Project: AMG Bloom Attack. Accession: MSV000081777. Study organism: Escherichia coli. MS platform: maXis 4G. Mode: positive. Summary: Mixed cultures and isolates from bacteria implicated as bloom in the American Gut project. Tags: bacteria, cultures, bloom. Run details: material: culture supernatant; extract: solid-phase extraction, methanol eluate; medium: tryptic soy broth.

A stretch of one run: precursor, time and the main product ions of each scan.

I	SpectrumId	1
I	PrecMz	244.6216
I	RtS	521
84.070|44
86.054|11
86.085|46
98.046|14
112.079|6
116.024|11
116.059|10
120.067|34
124.069|26
125.054|6
128.090|12
129.088|26
130.037|8
130.069|7
142.113|7
144.065|20
146.045|10
147.098|16
149.068|7
153.050|8
154.057|9
156.049|6
173.116|10
179.963|8
181.077|100
182.076|7
185.083|7
197.143|9
205.095|10
212.095|22
215.120|26
217.110|12
219.093|12
226.133|13
227.065|8
243.106|17

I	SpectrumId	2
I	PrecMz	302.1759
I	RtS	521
84.032|10
86.085|100
101.093|10
102.044|9
105.058|47
108.017|9
120.061|20
128.095|10
129.086|14
132.055|13
142.095|9
143.106|9
147.099|9
148.064|11
159.019|10
159.993|10
185.144|24
187.121|10
189.103|51
199.158|22
203.117|10
221.107|10
227.150|19
234.132|10
241.100|20
244.107|11
260.100|10
263.095|10
272.120|13
272.165|11
281.111|10
281.133|12
282.253|9
290.785|11
293.155|11
300.075|15

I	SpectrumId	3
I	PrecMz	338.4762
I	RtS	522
82.055|14
84.035|19
84.071|81
110.058|100
111.101|13
114.078|24
125.057|18
128.085|15
129.088|30
130.035|12
136.062|14
138.049|13
143.107|13
148.060|12
167.101|12
170.042|16
171.095|14
177.086|14
182.060|19
187.086|19
197.139|18
217.099|13
218.133|14
220.128|14
226.098|32
240.069|20
240.098|32
244.141|86
245.099|13
246.142|14
251.130|13
308.145|18
313.234|14
323.113|18
325.117|13
326.811|13

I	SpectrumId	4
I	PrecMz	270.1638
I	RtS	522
84.071|4
85.073|4
96.068|5
98.046|11
113.095|6
114.086|4
122.016|5
128.090|5
130.053|7
137.085|4
141.085|7
142.049|4
152.048|4
156.061|9
156.101|4
162.047|5
166.105|4
176.035|4
183.128|25
185.108|4
187.065|4
187.084|4
197.118|5
201.103|5
211.122|23
212.099|4
212.122|6
228.111|4
233.058|6
243.140|4
246.144|4
247.136|4
251.140|5
253.145|11
254.052|4
270.162|100

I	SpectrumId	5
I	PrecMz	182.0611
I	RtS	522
95.038|5
97.062|4
110.061|4
115.040|3
118.050|6
125.057|3
126.058|2
127.106|3
132.067|4
136.060|3
138.042|9
138.090|4
139.047|11
140.023|3
140.055|18
141.056|4
142.105|4
148.053|4
153.121|10
163.055|5
164.056|7
164.089|3
165.056|4
179.055|3
182.061|100

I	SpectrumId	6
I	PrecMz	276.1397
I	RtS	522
81.031|9
82.935|10
83.042|11
84.069|27
86.083|12
88.059|12
91.044|11
110.059|55
111.015|10
116.056|46
118.062|9
120.068|50
129.089|10
130.053|10
136.058|50
151.071|9
155.074|28
156.077|10
163.070|9
168.068|22
171.037|14
175.065|15
176.069|11
187.070|19
188.054|14
190.088|15
191.063|9
203.061|12
204.064|11
211.109|14
256.238|15
258.235|15
259.086|9
259.117|100
260.116|17
274.242|52

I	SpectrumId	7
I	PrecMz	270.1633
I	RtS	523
83.077|4
86.086|16
87.046|5
97.087|4
98.049|18
98.085|5
110.050|9
113.927|4
120.069|5
122.072|5
127.069|4
129.089|5
132.069|5
140.077|5
141.123|7
143.048|6
165.109|6
168.093|6
179.130|5
180.060|6
183.130|37
194.095|6
208.123|5
211.120|37
215.122|5
216.752|9
217.761|8
223.084|5
230.111|10
236.103|6
243.138|6
253.136|6
255.081|4
256.154|6
267.108|6
270.165|100

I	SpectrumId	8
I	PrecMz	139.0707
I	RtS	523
80.042|6
80.939|3
109.062|12
121.012|6
121.063|15
139.072|100

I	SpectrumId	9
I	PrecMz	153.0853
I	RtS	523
108.068|5
109.063|5
110.052|8
122.072|4
123.078|33
124.049|9
124.077|6
134.042|6
135.076|23
136.084|10
137.017|4
153.085|100

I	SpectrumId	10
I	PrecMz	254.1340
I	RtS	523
84.035|11
84.072|10
86.072|9
86.087|19
95.074|11
99.080|5
110.058|20
120.041|8
120.069|21
130.036|13
144.078|8
147.094|7
148.027|9
156.063|11
167.042|13
167.098|12
172.093|7
173.082|8
190.052|7
194.104|5
195.094|71
201.106|6
213.133|7
223.136|18
225.094|7
233.076|8
234.098|16
235.823|5
236.053|5
236.109|8
244.142|7
247.113|8
251.122|23
252.119|10
254.132|100

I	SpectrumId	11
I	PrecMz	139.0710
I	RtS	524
96.070|3
109.064|11
110.047|5
110.066|4
112.031|4
116.961|5
119.953|3
121.061|12
123.106|4
130.939|4
139.071|100

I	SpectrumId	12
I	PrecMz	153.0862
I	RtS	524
110.068|10
111.044|6
121.056|8
122.073|13
123.078|36
123.098|6
124.023|3
124.051|8
125.066|6
135.059|7
135.079|13
138.904|5
153.087|100

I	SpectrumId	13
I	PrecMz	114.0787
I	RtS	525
89.996|10
96.064|12
98.015|8
108.998|10
114.077|100

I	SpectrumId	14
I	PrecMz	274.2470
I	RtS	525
90.045|6
91.042|4
103.043|5
110.056|3
113.022|3
116.059|24
122.074|4
126.071|4
129.081|5
136.061|7
138.049|5
139.055|3
140.076|4
140.184|2
143.103|5
155.077|4
160.057|4
166.066|3
175.077|7
175.105|3
176.066|3
178.116|5
201.105|4
201.143|4
230.225|4
256.236|4
257.224|3
259.119|21
260.082|3
260.113|2
262.101|5
266.101|3
266.131|5
274.246|100

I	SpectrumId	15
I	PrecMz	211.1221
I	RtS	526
86.086|11
97.054|1
97.092|1
98.050|6
98.086|1
99.078|1
105.056|2
110.047|2
112.106|1
114.076|2
137.056|1
138.115|2
140.099|1
140.127|1
147.075|1
154.056|1
154.106|1
155.136|2
156.139|1
164.061|1
166.107|1
167.141|1
168.094|1
175.127|1
180.064|1
182.115|1
183.129|7
184.126|1
185.146|1
192.121|2
193.034|1
211.122|100

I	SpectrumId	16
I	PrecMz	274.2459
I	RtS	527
85.073|7
86.083|6
88.065|5
95.050|6
102.080|6
104.035|7
106.064|6
107.948|3
124.070|7
156.073|4
159.004|5
173.115|3
174.941|5
179.087|7
194.064|7
197.930|7
213.043|5
249.076|6
254.226|5
255.223|7
256.002|5
256.232|11
271.847|4
274.247|100

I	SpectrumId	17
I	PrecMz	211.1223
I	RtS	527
86.086|18
98.049|8
100.065|1
110.040|1
110.088|1
114.079|3
116.090|1
125.056|1
135.094|1
138.085|1
138.112|2
140.143|1
149.092|1
150.057|1
153.087|1
154.026|1
154.055|2
155.061|1
155.136|1
156.051|1
165.084|1
166.105|2
167.134|1
168.060|1
169.080|2
169.117|1
174.105|1
175.164|1
183.128|5
184.140|1
185.149|1
211.123|100

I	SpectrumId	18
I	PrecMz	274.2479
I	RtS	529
84.058|3
85.061|3
86.086|10
88.065|3
89.055|2
91.045|3
102.082|5
106.073|2
111.066|3
116.054|8
119.061|2
120.066|3
121.059|2
129.092|6
144.058|3
146.048|2
159.073|4
162.068|3
173.107|2
175.055|3
181.066|6
184.085|4
203.049|4
213.122|2
227.098|3
231.126|4
232.099|3
233.105|5
255.220|2
256.243|3
257.034|2
259.120|11
260.104|3
260.129|2
266.107|5
274.247|100

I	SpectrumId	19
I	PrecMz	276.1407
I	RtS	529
82.059|12
82.936|13
84.033|15
84.072|74
85.889|16
88.068|15
91.043|41
100.064|11
110.061|15
113.023|18
116.061|58
117.046|14
120.065|14
120.085|21
129.088|34
132.028|12
136.058|59
147.055|11
155.079|17
156.085|14
161.068|14
171.088|12
174.044|17
175.108|12
181.095|14
185.105|13
186.104|13
196.097|13
207.096|13
232.141|14
234.073|17
244.137|16
259.118|100
266.090|32
274.244|93
276.138|93

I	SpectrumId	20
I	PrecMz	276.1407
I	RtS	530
84.072|27
86.090|20
91.043|36
93.031|9
110.059|38
112.079|7
116.058|100
120.069|47
124.068|7
129.086|12
135.094|7
136.061|58
143.059|7
145.069|9
147.078|16
151.070|8
155.083|16
157.063|7
175.071|15
184.077|6
184.104|7
186.111|6
196.091|7
203.056|7
214.104|7
219.036|7
220.097|9
232.129|21
235.075|7
244.156|7
249.074|10
259.085|9
259.117|100
260.078|7
260.115|10
274.246|75

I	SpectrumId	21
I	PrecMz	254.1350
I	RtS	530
84.034|8
86.085|31
95.041|13
102.043|19
110.059|33
111.063|13
120.066|40
123.054|11
125.058|19
127.109|8
129.085|8
130.109|8
133.047|11
136.063|16
139.106|10
144.070|8
147.031|10
156.059|11
157.121|8
167.098|21
173.070|8
178.109|8
193.070|8
193.156|8
194.107|13
195.096|52
196.100|9
200.178|8
203.097|9
211.107|7
227.058|19
234.095|9
234.123|11
243.105|8
251.126|20
254.134|100

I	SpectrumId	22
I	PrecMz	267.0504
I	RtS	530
84.069|12
86.086|11
91.041|13
98.051|18
98.086|8
107.036|7
110.059|27
111.061|7
114.101|8
119.042|9
120.069|7
125.037|8
129.090|9
133.023|7
136.040|12
137.031|8
144.065|17
153.088|9
156.064|17
166.074|10
183.131|19
199.091|10
203.054|16
211.093|8
211.126|16
220.092|10
221.143|8
223.162|11
226.223|8
230.113|9
231.119|8
232.105|13
245.164|8
252.099|8
252.120|10
267.051|100

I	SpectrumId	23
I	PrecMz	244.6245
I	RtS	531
84.072|8
86.087|19
88.031|6
95.042|7
98.051|15
120.068|10
124.076|35
129.088|37
130.036|8
132.053|8
135.041|7
142.088|7
144.034|10
144.093|5
146.048|9
147.059|7
147.097|18
151.022|6
153.086|9
156.060|10
158.070|8
165.093|8
167.055|8
179.137|5
180.111|6
181.079|100
182.083|17
184.087|6
187.100|6
197.119|9
212.100|6
215.121|22
221.090|9
225.045|5
226.133|10
243.118|12

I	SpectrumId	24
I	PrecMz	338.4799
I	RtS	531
83.076|16
84.034|20
84.071|13
98.045|10
98.086|11
101.097|10
104.039|11
110.060|100
112.073|10
114.077|11
120.072|16
123.058|11
129.088|39
135.080|10
136.060|22
147.096|19
151.081|11
154.031|10
155.071|10
164.056|11
173.109|16
184.062|13
191.099|23
192.103|13
217.111|17
226.111|10
240.107|20
244.107|24
244.144|29
245.144|18
250.113|15
266.136|26
279.094|11
303.276|16
313.165|11
320.134|10

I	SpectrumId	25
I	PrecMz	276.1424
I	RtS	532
84.071|22
91.046|32
101.060|10
103.045|13
105.062|12
107.040|11
110.059|26
112.062|26
116.057|47
119.037|18
120.067|32
121.025|14
121.069|23
136.065|39
137.049|10
139.073|11
140.068|10
147.097|10
148.068|15
164.114|9
175.070|21
187.082|10
194.053|10
226.099|10
229.085|10
232.067|10
235.062|10
236.090|9
254.102|11
259.118|70
260.096|10
260.137|10
266.095|15
269.904|16
274.246|100
276.142|73

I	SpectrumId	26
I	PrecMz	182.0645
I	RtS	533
83.038|3
85.067|3
86.085|3
87.088|3
92.942|2
93.027|3
111.068|6
111.087|3
112.067|2
121.061|6
123.078|2
124.101|4
133.056|5
135.081|4
138.061|6
138.110|2
139.071|6
140.056|4
152.052|4
152.072|3
153.123|6
155.101|4
156.061|8
163.047|2
163.066|3
164.055|32
164.109|4
165.038|3
182.063|100

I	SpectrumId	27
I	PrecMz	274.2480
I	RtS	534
84.060|4
86.085|6
88.062|4
91.043|5
106.075|5
107.952|5
109.066|4
114.085|4
116.059|4
120.066|3
128.005|4
128.097|5
131.073|4
140.086|3
147.100|5
148.072|4
150.062|5
159.105|6
165.038|3
175.072|10
186.072|5
191.066|4
215.110|3
225.100|4
231.117|3
232.043|5
256.234|8
257.245|4
259.117|8
274.247|100

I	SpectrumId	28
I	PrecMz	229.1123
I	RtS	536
79.045|4
84.071|12
86.087|14
87.090|6
101.096|7
105.059|95
106.061|4
116.059|43
128.093|4
129.090|20
130.092|3
137.099|4
157.120|4
181.080|12
183.075|3
183.132|10
187.125|3
188.107|4
197.145|3
211.106|3
213.139|4
224.775|3
229.112|100

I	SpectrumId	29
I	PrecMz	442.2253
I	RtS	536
86.087|13
133.047|3
147.064|5
185.150|5
213.068|8
213.141|5
230.091|100
231.095|11
244.105|57
245.106|5

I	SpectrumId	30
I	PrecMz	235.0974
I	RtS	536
86.088|24
110.060|36
119.039|14
123.073|15
126.066|12
128.019|10
132.069|9
134.050|5
135.083|14
150.998|13
162.084|11
162.935|9
177.146|7
192.109|11
205.124|10
207.095|7
216.079|13
235.096|100

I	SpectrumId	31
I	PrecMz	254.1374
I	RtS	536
86.088|19
98.050|11
99.106|5
102.045|8
110.059|20
111.104|5
120.065|15
125.063|5
129.090|9
130.037|5
131.030|5
131.071|6
135.105|5
139.110|4
153.092|5
154.060|6
166.055|8
178.081|8
178.113|4
195.094|27
196.063|8
196.094|6
210.070|5
212.119|7
212.177|4
220.087|8
221.109|6
222.105|4
224.064|5
228.096|4
233.108|9
233.875|5
246.995|4
248.129|5
251.126|17
254.137|100

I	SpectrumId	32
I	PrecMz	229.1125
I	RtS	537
79.047|4
84.072|22
86.088|20
95.051|3
101.093|3
105.059|81
106.062|3
116.058|34
125.060|4
128.093|5
129.089|18
135.957|3
149.110|2
153.078|2
156.064|3
157.118|5
171.136|3
181.080|10
183.089|6
183.135|5
196.120|3
197.144|4
199.101|2
211.085|3
211.130|3
229.113|100

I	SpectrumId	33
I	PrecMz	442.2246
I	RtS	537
86.087|9
130.038|4
133.045|4
147.060|3
173.110|5
185.149|6
213.065|5
213.142|4
230.092|100
231.093|10
244.106|53
245.108|8

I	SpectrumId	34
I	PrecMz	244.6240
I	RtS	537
84.076|14
86.052|7
86.088|11
97.066|8
102.078|7
105.055|7
111.079|12
120.045|9
120.068|19
124.074|12
125.062|7
129.095|11
130.055|10
132.050|10
132.066|14
134.959|8
138.041|7
140.049|7
144.066|20
148.025|9
152.046|7
156.049|14
157.063|10
158.092|13
172.093|11
180.962|7
181.080|100
182.090|9
195.075|7
201.095|10
201.124|7
206.114|9
217.124|10
227.073|8
229.101|7
243.114|7

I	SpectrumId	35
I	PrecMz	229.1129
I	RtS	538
79.048|4
84.072|13
86.087|23
101.097|2
105.059|67
106.062|5
116.059|43
128.095|3
129.091|13
163.947|2
181.080|8
183.095|2
183.130|3
185.109|4
197.147|6
211.092|9
211.120|4
229.112|100

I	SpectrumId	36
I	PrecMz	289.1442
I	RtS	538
84.071|69
86.086|9
110.061|20
110.084|14
116.059|15
119.037|12
120.069|10
129.088|50
132.068|10
136.063|100
137.066|9
139.109|10
147.028|12
151.068|10
155.102|9
157.060|9
165.041|25
171.098|13
172.129|17
181.115|38
182.064|25
182.110|18
183.134|23
188.066|10
200.117|17
218.139|11
219.059|10
236.153|13
238.106|9
247.088|17
248.136|9
252.128|10
273.126|11
279.109|29
281.149|16
281.174|20

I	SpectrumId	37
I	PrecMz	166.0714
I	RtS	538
79.044|9
93.058|3
95.049|6
103.042|11
120.069|100
121.081|4
122.072|7
124.074|23
125.057|4
131.038|5
137.056|5
137.094|3
139.108|11

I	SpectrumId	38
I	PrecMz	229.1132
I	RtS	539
82.056|4
84.071|17
86.087|39
87.088|3
99.066|2
101.096|8
103.047|2
105.058|65
106.063|4
110.056|2
116.060|36
117.059|2
118.073|5
125.032|2
128.102|2
129.091|23
130.091|3
149.107|3
157.120|3
158.108|4
164.103|2
166.943|2
181.082|13
182.085|3
183.132|5
186.084|2
195.087|2
197.150|4
200.160|6
202.104|3
211.087|9
229.112|100

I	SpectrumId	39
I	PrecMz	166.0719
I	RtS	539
84.033|4
93.059|5
103.054|3
107.042|4
107.053|4
109.086|3
119.051|3
120.068|100
121.075|3
124.052|5
124.076|15
125.055|5
125.081|4
135.074|8
136.062|4
137.061|4
139.108|14
148.071|4
149.048|7
150.037|3
150.086|4
166.073|34

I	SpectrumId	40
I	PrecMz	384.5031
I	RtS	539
83.051|15
84.034|16
86.085|26
101.060|21
102.043|20
110.043|17
110.062|95
111.060|26
129.091|21
155.076|32
156.080|18
181.077|10
183.131|16
197.108|10
199.089|13
205.078|11
207.105|17
217.096|41
235.103|10
237.109|28
246.886|11
252.148|15
266.101|70
270.795|44
272.119|11
272.147|13
273.134|11
296.139|28
297.156|18
308.165|13
314.141|17
315.118|54
331.063|12
332.153|10
345.136|11
363.144|100
